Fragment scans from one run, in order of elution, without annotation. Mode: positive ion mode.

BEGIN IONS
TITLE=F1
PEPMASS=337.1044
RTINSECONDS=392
143.085 8
163.091 8
177.044 8
259.072 9
268.104 12
273.917 10
277.089 8
282.104 15
294.925 9
296.987 8
310.916 7
320.903 9
326.959 8
337.108 100
END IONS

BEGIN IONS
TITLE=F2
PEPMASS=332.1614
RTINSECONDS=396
149.054 11
169.122 11
229.084 9
231.776 7
245.082 8
250.018 6
275.133 10
288.963 8
291.111 6
291.921 7
302.856 8
302.906 7
309.911 6
332.162 100
END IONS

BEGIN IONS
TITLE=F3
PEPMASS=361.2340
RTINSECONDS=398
85.065 8
122.101 6
125.057 16
161.130 18
245.119 9
259.165 63
260.166 9
289.898 6
300.906 6
332.888 6
339.061 6
348.118 11
359.226 9
361.234 100
END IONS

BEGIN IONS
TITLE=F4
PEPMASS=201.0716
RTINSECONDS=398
108.037 4
141.018 5
158.026 4
161.064 6
169.050 17
176.943 5
176.968 9
178.056 100
183.065 5
187.061 54
190.065 4
192.065 11
198.072 4
201.072 62
END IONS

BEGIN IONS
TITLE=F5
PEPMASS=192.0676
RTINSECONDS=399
141.068 5
148.045 7
149.035 4
150.105 4
157.046 4
160.044 5
169.057 8
178.057 100
179.057 7
181.062 9
181.082 5
187.061 71
190.066 37
192.066 9
END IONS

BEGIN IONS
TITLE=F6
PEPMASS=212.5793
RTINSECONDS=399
84.958 42
121.967 13
125.982 24
138.982 16
143.103 13
143.975 20
153.066 14
160.046 15
162.005 16
178.054 18
189.048 44
190.055 14
200.053 100
201.068 28
END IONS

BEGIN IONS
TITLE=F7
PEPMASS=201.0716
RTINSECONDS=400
129.954 6
140.027 6
160.036 6
169.051 14
176.968 10
178.024 6
178.056 100
185.097 6
187.063 81
189.029 6
189.068 7
190.065 6
192.067 12
201.071 34
END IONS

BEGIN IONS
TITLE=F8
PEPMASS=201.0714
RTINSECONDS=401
129.015 5
158.969 6
165.065 5
169.052 12
176.981 13
178.057 100
178.170 5
183.066 5
187.062 66
190.065 9
191.057 9
192.067 23
194.989 6
201.071 51
END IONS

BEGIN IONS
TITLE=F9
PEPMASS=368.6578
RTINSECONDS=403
116.062 22
143.110 22
177.042 25
193.016 29
193.950 19
200.064 22
218.033 22
234.090 21
315.154 19
347.096 18
357.150 100
365.086 65
366.661 26
368.660 19
END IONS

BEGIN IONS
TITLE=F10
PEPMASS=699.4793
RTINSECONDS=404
121.101 15
149.134 10
159.114 15
203.064 10
207.067 15
241.089 10
259.167 44
361.232 100
362.238 21
473.077 10
485.185 13
487.162 9
543.815 10
699.481 41
END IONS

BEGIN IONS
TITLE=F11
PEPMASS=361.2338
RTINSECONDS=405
81.031 8
121.099 8
159.036 7
160.116 7
177.044 15
195.052 29
218.069 12
259.165 47
260.169 14
307.122 8
316.124 15
325.126 20
338.890 9
361.235 100
END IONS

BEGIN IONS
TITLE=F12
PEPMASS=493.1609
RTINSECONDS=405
157.082 4
229.082 5
251.068 11
265.083 35
266.087 4
267.097 10
285.108 4
352.878 4
402.226 3
405.145 5
422.396 3
466.882 3
484.797 3
493.163 100
END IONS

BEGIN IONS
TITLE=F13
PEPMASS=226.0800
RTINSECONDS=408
117.067 34
144.995 63
173.029 46
175.034 68
184.043 34
185.057 42
194.056 44
201.977 62
202.978 37
206.063 40
212.071 100
213.053 38
221.142 35
224.079 44
END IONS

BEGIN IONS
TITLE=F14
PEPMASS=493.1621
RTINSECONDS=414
134.039 7
150.972 7
251.069 15
252.859 7
265.081 38
266.088 13
315.182 7
315.880 7
397.930 8
443.359 9
465.550 7
469.220 7
490.187 9
493.162 100
END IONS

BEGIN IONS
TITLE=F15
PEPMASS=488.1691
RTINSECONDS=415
99.995 4
201.040 7
229.087 4
244.058 29
245.063 4
272.052 65
273.057 13
274.068 9
428.856 7
446.863 4
470.174 4
471.175 8
472.176 5
488.171 100
END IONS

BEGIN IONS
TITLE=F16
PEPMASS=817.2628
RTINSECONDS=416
482.154 5
538.149 100
539.152 36
582.142 16
583.143 5
658.211 11
702.199 32
703.206 15
817.266 34
END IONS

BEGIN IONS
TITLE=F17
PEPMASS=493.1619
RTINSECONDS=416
217.088 3
246.127 3
251.059 7
252.070 4
259.088 3
265.081 16
267.088 5
321.840 3
365.373 3
391.855 3
427.841 3
465.562 3
491.201 3
493.158 100
END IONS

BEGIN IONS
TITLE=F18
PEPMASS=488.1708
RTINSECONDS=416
175.038 20
189.053 18
229.086 11
244.058 72
245.059 10
265.084 11
272.053 83
273.059 24
274.068 10
346.792 10
368.872 14
428.853 20
471.172 19
488.167 100
END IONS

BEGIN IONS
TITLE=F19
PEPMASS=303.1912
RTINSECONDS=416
85.103 16
105.065 11
137.133 10
169.054 10
232.999 12
243.207 10
253.993 16
259.088 10
269.924 20
278.927 22
287.900 10
290.899 15
296.988 12
303.192 100
END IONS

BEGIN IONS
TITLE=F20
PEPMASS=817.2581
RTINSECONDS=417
495.136 4
538.009 5
538.145 100
539.151 53
540.160 11
582.132 12
658.206 18
659.215 6
702.194 25
703.201 12
703.237 8
817.260 38
END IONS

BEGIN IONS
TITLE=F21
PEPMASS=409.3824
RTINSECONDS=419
95.083 13
109.104 9
119.081 9
121.099 12
149.132 36
189.163 16
203.179 22
205.196 25
215.176 11
243.206 10
367.925 9
370.884 11
388.882 8
409.383 100
END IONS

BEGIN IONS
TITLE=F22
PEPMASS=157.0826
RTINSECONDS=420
106.991 15
115.960 9
124.998 11
133.972 5
138.150 9
151.976 8
157.080 100
END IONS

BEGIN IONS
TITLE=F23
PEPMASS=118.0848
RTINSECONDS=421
74.935 6
99.035 13
104.018 10
118.084 100
END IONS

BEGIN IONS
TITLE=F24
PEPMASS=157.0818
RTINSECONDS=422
74.928 8
114.974 5
133.980 28
138.948 7
142.982 14
157.081 100
END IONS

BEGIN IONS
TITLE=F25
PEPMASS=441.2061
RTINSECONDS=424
107.083 31
131.044 19
145.065 53
146.066 20
159.079 22
189.054 100
203.073 42
267.102 36
269.119 23
281.116 17
282.872 17
309.144 59
319.098 32
441.208 93
END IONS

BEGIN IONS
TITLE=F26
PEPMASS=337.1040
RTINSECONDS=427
124.070 8
163.142 8
259.093 15
266.925 10
268.874 11
276.890 11
288.879 8
293.100 13
304.065 10
308.898 14
312.937 13
320.888 9
331.916 11
337.100 100
END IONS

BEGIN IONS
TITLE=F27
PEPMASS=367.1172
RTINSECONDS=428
160.996 6
232.042 5
233.046 11
234.021 8
264.024 6
264.066 19
317.898 5
337.071 34
338.079 7
347.877 5
348.088 5
365.132 20
365.189 6
367.117 100
END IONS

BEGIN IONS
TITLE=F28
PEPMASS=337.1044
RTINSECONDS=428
145.104 9
189.167 13
223.923 10
230.940 14
264.153 13
279.149 13
284.919 11
308.909 18
320.760 17
325.056 9
325.938 10
335.125 14
335.223 18
337.106 100
END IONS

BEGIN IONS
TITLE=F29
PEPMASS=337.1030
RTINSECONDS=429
97.098 6
173.957 8
243.950 6
252.947 6
292.891 6
300.913 8
308.904 5
309.193 6
309.895 8
324.101 11
324.174 6
326.914 7
330.925 5
337.105 100
END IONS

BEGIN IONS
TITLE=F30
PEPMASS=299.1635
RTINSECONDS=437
157.013 12
175.037 11
187.037 100
195.906 13
223.947 12
245.118 13
247.079 12
248.945 22
254.989 10
259.920 11
261.220 13
261.925 16
274.056 14
299.165 73
END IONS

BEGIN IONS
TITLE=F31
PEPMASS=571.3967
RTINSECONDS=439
89.057 21
173.133 17
231.052 15
295.242 16
363.271 20
364.276 33
381.285 18
433.317 16
434.318 16
451.315 16
470.347 20
506.830 21
508.318 18
571.398 100
END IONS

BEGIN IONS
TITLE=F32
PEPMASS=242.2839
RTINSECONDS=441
93.072 8
128.062 7
137.977 6
176.042 6
177.055 7
187.038 7
189.054 22
201.050 9
218.122 8
218.934 7
227.958 6
236.965 7
239.932 7
242.283 100
END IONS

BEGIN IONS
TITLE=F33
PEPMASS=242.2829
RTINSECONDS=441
85.099 4
131.047 3
135.051 2
173.009 3
187.034 3
188.087 3
189.052 6
191.022 3
197.030 3
212.026 4
213.023 3
221.022 3
230.931 3
242.284 100
END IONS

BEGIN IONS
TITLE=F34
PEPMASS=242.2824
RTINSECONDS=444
85.101 2
86.103 2
119.934 1
166.097 2
167.952 2
173.021 1
181.092 2
189.050 2
197.055 1
201.053 2
207.998 1
221.932 2
227.981 1
242.284 100
END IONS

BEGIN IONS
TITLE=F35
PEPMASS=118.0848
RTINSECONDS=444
96.983 5
108.015 7
118.086 100
END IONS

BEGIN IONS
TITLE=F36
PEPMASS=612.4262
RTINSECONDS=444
113.056 7
136.121 11
157.089 9
162.093 7
185.131 13
355.172 7
362.370 7
368.025 8
417.825 7
429.139 8
465.452 8
492.346 11
510.333 7
612.425 100
END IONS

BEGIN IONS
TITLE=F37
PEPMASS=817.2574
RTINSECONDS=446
494.151 5
495.133 6
496.136 5
510.155 6
538.151 100
539.151 31
540.155 6
582.144 22
583.143 5
622.167 4
658.208 9
702.195 26
703.197 9
817.263 31
END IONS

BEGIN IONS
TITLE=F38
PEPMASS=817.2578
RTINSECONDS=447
81.070 9
482.155 10
495.139 9
538.067 8
538.149 100
539.154 60
582.137 27
634.788 7
658.205 10
659.212 8
702.199 41
703.199 22
704.209 10
817.258 52
END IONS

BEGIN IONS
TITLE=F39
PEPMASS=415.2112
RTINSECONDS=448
161.094 12
243.099 10
271.094 11
299.132 20
299.166 35
313.140 14
327.159 17
355.151 12
355.184 39
356.203 11
379.194 13
397.200 100
398.204 38
415.209 87
END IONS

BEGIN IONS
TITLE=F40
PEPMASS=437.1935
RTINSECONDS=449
136.048 8
225.157 6
262.137 5
270.912 6
332.402 8
380.911 6
384.866 6
385.870 9
388.826 6
419.178 42
420.185 17
423.066 7
427.494 6
437.195 100
END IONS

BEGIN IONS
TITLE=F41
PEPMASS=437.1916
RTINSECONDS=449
77.036 12
330.848 12
339.886 14
341.902 15
352.938 15
360.367 14
373.831 12
388.869 14
394.846 14
410.041 14
419.184 41
420.199 19
421.190 21
437.186 100
END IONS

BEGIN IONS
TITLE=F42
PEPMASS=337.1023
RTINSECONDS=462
94.075 14
248.079 9
249.906 13
263.196 11
282.897 12
284.903 9
289.878 12
297.898 9
300.898 11
314.880 11
315.186 9
315.910 12
318.901 9
337.104 100
END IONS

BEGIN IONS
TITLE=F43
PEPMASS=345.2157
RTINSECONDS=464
85.060 2
120.965 19
123.114 2
124.037 2
126.059 2
138.977 2
163.074 2
228.025 2
233.087 12
240.871 3
247.042 2
285.083 2
290.898 3
345.216 100
END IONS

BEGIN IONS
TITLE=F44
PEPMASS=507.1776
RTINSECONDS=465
265.082 43
266.085 4
507.178 100
END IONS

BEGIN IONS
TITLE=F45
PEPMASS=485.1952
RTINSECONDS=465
131.048 22
154.941 7
159.044 12
189.054 100
190.061 15
203.068 29
218.958 9
255.099 10
283.134 29
284.135 7
309.144 9
377.100 16
443.208 11
485.195 80
END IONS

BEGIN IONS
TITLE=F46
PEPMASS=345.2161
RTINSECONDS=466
120.963 20
138.946 2
138.973 9
140.957 3
206.087 3
233.093 17
234.097 3
251.099 5
290.698 4
291.327 3
299.185 3
304.056 2
343.226 3
345.214 100
END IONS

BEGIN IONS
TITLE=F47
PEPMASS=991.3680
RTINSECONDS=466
265.083 19
507.177 100
508.181 31
509.185 5
END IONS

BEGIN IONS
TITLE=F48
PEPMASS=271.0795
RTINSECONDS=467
151.108 6
155.084 9
164.040 7
165.067 6
168.052 11
191.046 8
207.035 7
225.096 11
227.270 9
239.032 9
250.934 18
261.916 8
262.078 21
271.078 100
END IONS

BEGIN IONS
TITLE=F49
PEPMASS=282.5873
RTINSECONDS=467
168.042 4
177.045 5
189.056 6
210.065 6
225.093 9
262.074 25
271.080 100
271.289 6
272.084 10
280.084 44
END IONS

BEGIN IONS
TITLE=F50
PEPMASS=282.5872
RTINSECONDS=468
155.086 6
159.037 4
262.074 34
262.267 4
263.074 5
269.918 7
271.080 100
272.084 10
280.087 34
281.086 4
END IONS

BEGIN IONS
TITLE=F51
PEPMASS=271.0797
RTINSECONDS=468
151.025 8
173.092 7
177.047 9
182.070 9
214.908 13
216.044 8
225.091 12
250.929 16
254.241 12
262.073 17
262.922 11
268.851 8
269.018 8
271.081 100
END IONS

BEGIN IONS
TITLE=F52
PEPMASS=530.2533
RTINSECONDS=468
131.051 7
189.055 71
190.055 9
191.059 7
203.071 16
229.085 7
255.103 9
283.132 27
363.083 7
377.098 16
485.195 100
486.198 31
487.194 9
530.253 16
END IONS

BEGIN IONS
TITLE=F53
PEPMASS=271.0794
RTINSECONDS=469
143.887 14
154.945 12
177.040 27
178.051 15
182.073 18
188.051 15
189.050 32
202.045 13
211.077 14
262.074 50
263.068 13
265.060 12
266.941 11
271.079 100
END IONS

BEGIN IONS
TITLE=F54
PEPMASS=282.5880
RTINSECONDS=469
177.042 4
199.074 5
221.030 4
262.075 22
263.272 5
269.919 8
271.080 100
273.075 5
280.085 61
END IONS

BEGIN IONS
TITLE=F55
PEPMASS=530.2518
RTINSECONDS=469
131.046 12
189.054 100
190.057 16
203.068 30
229.086 9
255.103 23
283.130 22
363.087 7
377.096 8
485.126 12
485.143 12
485.195 93
486.196 23
530.255 9
END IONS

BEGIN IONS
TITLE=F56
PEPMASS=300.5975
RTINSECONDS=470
210.074 16
225.092 14
234.891 17
260.918 15
262.073 18
262.308 15
266.952 20
271.083 42
271.202 18
276.937 27
279.050 15
280.086 93
289.088 100
294.949 16
END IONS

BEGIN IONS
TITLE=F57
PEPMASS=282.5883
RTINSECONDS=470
117.105 9
170.046 11
186.051 10
189.062 14
198.100 9
201.054 14
260.910 10
262.077 44
262.235 11
269.920 12
271.079 100
272.087 14
273.177 10
280.088 40
END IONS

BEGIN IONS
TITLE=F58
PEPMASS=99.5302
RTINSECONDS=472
90.949 100
END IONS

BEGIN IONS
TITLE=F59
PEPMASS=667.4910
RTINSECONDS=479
81.030 9
125.056 16
163.147 4
203.178 5
243.170 28
345.239 100
346.241 18
349.142 9
END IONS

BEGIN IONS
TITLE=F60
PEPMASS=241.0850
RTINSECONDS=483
81.069 23
108.087 11
141.022 27
159.033 16
163.145 13
177.044 55
195.055 100
200.059 18
218.035 14
218.069 48
219.075 11
223.076 11
235.087 12
237.077 14
END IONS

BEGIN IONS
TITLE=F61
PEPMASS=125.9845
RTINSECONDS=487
84.960 100
85.967 9
102.970 16
125.984 4
END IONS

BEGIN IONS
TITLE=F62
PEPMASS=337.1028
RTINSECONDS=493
102.056 13
234.148 35
236.172 10
253.137 15
256.131 12
278.902 10
294.919 13
306.899 13
308.914 13
321.907 14
323.084 18
324.103 14
335.245 10
337.105 100
END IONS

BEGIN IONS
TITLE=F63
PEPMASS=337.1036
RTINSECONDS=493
95.087 14
166.087 26
167.083 23
211.058 13
222.101 16
234.145 72
265.889 14
273.882 15
276.960 14
282.854 18
285.893 15
303.668 15
329.213 15
337.107 100
END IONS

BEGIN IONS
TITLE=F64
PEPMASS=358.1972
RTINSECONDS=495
101.067 10
105.038 15
108.050 10
177.060 9
202.946 10
240.898 11
253.069 10
260.177 9
280.911 19
300.168 19
308.902 9
325.851 12
332.967 11
358.200 100
END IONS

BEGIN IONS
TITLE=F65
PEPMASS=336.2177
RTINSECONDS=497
108.048 10
118.065 18
166.084 31
174.097 13
175.134 10
203.123 10
216.111 14
234.144 100
235.150 13
257.093 11
265.132 10
290.902 27
297.946 13
321.890 12
END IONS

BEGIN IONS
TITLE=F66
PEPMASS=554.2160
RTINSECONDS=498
265.077 3
280.061 3
282.036 3
310.102 19
311.117 5
325.090 3
338.102 12
339.101 4
340.115 4
468.138 5
486.149 3
536.210 7
537.214 3
554.216 100
END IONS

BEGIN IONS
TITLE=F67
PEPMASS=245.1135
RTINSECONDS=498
98.069 11
164.926 16
182.038 22
189.057 20
195.045 14
199.066 11
201.056 13
202.232 12
202.957 13
204.065 10
213.919 12
227.125 12
241.937 17
245.115 100
END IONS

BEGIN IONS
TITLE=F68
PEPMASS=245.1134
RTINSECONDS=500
162.038 58
182.041 100
187.038 77
188.070 51
195.077 42
202.024 44
203.068 47
205.072 49
210.071 95
212.146 46
218.069 46
232.785 61
233.760 97
243.289 51
END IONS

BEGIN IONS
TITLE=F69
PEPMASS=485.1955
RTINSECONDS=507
131.050 13
159.044 12
189.053 100
190.059 14
203.070 25
255.094 17
283.133 20
309.150 16
310.890 12
363.088 27
377.102 14
420.841 12
446.877 12
485.198 51
END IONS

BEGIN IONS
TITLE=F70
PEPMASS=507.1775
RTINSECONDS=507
161.055 12
193.059 14
252.937 14
265.078 16
317.896 11
318.820 11
326.311 12
329.884 25
339.397 13
361.366 17
377.798 12
449.014 11
485.146 12
507.175 100
END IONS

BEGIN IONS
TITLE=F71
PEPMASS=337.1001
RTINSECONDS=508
255.865 11
267.844 15
270.904 12
278.895 11
279.114 16
281.850 23
285.093 12
293.904 13
298.906 24
307.110 16
311.887 12
312.931 14
317.858 11
337.104 100
END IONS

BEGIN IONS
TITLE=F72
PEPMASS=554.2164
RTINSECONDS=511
255.057 4
280.061 5
283.041 4
310.104 36
311.099 5
311.129 3
338.099 48
339.102 10
340.113 6
351.823 3
524.880 3
527.985 3
536.206 6
554.216 100
END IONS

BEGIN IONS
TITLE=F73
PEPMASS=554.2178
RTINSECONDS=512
267.048 2
268.062 2
280.058 2
282.115 2
306.084 2
308.053 2
310.104 18
311.111 6
338.056 2
338.101 29
339.104 3
506.150 2
537.215 2
554.216 100
END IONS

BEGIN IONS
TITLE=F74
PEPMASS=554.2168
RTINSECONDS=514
254.046 1
255.048 2
292.056 2
308.046 1
310.108 24
311.105 5
338.099 19
339.105 3
444.521 1
494.182 2
505.335 1
525.581 1
538.222 1
554.216 100
END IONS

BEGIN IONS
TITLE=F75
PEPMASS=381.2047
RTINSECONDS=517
135.114 24
203.035 9
204.035 7
217.050 10
247.090 11
248.102 8
259.094 30
273.105 6
287.124 11
313.139 6
339.165 7
339.181 9
343.891 7
381.205 100
END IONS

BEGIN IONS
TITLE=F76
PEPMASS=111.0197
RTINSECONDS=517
77.996 22
78.997 12
87.003 100
88.005 22
96.009 55
96.067 22
97.010 51
97.025 47
98.862 25
106.014 23
111.020 35
END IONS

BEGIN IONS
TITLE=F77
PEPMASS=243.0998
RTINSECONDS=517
123.097 59
147.118 53
163.120 55
175.041 50
178.052 38
184.888 43
189.050 41
192.035 45
196.899 34
209.974 40
230.091 55
232.855 38
239.925 33
243.096 100
END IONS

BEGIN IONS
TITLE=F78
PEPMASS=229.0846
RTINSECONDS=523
117.062 3
119.947 3
154.063 3
173.064 3
175.035 11
187.034 4
200.953 3
201.058 3
207.105 3
208.069 4
213.055 5
214.063 6
223.023 3
229.085 100
END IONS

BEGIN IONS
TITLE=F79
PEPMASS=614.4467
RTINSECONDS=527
100.077 5
189.167 9
263.840 5
295.225 7
316.096 5
396.031 5
435.326 12
439.200 5
488.802 7
498.821 5
506.131 5
524.855 5
525.061 7
614.440 100
END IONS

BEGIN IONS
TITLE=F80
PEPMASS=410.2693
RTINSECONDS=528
121.027 62
141.015 10
180.066 30
236.998 10
317.847 10
342.208 11
344.887 10
349.193 10
349.386 10
359.870 29
370.887 27
373.859 13
388.897 15
410.267 100
END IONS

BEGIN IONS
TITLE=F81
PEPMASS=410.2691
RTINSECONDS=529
121.027 60
161.131 7
180.063 45
214.869 6
239.876 7
253.933 6
309.218 6
310.911 13
342.205 13
344.907 6
361.865 7
370.867 8
388.903 14
410.269 100
END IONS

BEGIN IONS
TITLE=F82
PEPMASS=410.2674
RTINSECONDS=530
107.047 8
121.026 76
180.064 30
181.067 8
248.127 10
316.836 9
338.900 12
342.198 7
346.922 7
368.886 9
370.885 8
372.177 7
388.890 13
410.270 100
END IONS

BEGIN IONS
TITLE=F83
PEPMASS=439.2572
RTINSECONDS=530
230.123 15
244.132 18
279.117 14
349.855 16
369.053 21
397.213 22
398.010 15
403.185 22
404.363 17
409.188 100
409.416 15
409.688 29
411.184 22
412.417 16
END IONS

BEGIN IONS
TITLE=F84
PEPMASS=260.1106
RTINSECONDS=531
128.056 33
141.047 29
144.981 29
216.067 35
216.096 28
227.066 72
228.091 65
229.050 40
230.054 48
242.982 30
249.065 43
249.107 100
253.949 29
258.113 56
END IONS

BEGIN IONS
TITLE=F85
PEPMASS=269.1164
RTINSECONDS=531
185.056 14
200.060 17
202.074 16
209.066 26
214.094 21
219.084 50
228.091 66
230.925 17
237.097 100
244.954 16
246.097 35
249.109 20
257.089 13
260.109 50
END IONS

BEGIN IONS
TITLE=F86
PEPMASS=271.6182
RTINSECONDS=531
186.063 7
189.044 10
200.058 19
209.065 13
216.076 7
219.085 29
222.074 15
228.091 90
228.182 10
229.086 7
237.097 100
249.104 43
258.108 29
260.112 27
END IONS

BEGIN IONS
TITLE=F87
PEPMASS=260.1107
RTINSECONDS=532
153.070 27
203.032 27
205.046 39
213.054 29
227.068 52
228.086 34
237.093 43
248.088 76
248.822 28
249.094 36
250.109 37
258.042 31
258.110 100
260.114 57
END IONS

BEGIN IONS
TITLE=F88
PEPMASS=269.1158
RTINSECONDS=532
137.057 11
201.071 12
210.240 12
219.084 15
227.997 13
228.090 100
228.238 11
237.096 75
238.867 12
246.104 14
249.118 17
260.108 28
262.927 15
269.114 16
END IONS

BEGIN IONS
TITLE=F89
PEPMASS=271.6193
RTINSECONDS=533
196.083 9
200.055 15
201.050 11
207.070 10
209.061 14
219.082 25
222.067 19
228.089 100
237.096 78
246.098 11
249.103 54
258.112 29
260.112 64
269.117 20
END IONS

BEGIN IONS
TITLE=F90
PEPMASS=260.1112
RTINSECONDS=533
151.069 54
177.047 37
189.054 42
192.064 42
204.955 38
205.047 61
212.917 39
217.042 42
227.061 46
228.093 91
229.046 100
236.938 60
237.096 74
243.064 64
END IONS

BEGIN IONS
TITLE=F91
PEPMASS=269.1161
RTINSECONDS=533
83.084 29
175.067 40
178.896 27
219.081 75
221.144 31
222.072 31
228.091 83
233.055 24
237.093 93
245.927 28
251.109 26
253.923 27
258.915 28
260.111 100
END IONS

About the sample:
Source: Citrus sinensis
Mass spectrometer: maXis 4G
Study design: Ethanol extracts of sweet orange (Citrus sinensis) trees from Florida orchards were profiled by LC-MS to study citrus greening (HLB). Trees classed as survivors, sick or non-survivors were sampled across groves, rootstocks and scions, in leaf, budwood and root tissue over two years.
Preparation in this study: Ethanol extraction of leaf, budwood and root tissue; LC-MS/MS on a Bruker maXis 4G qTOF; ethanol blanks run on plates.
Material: Budwood
Genotype: rootstock Sour Orange
Strain: Parson Brown scion
Health: Sick
Disease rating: 3
Extract: ethanol
Setting: orchard grove
Project: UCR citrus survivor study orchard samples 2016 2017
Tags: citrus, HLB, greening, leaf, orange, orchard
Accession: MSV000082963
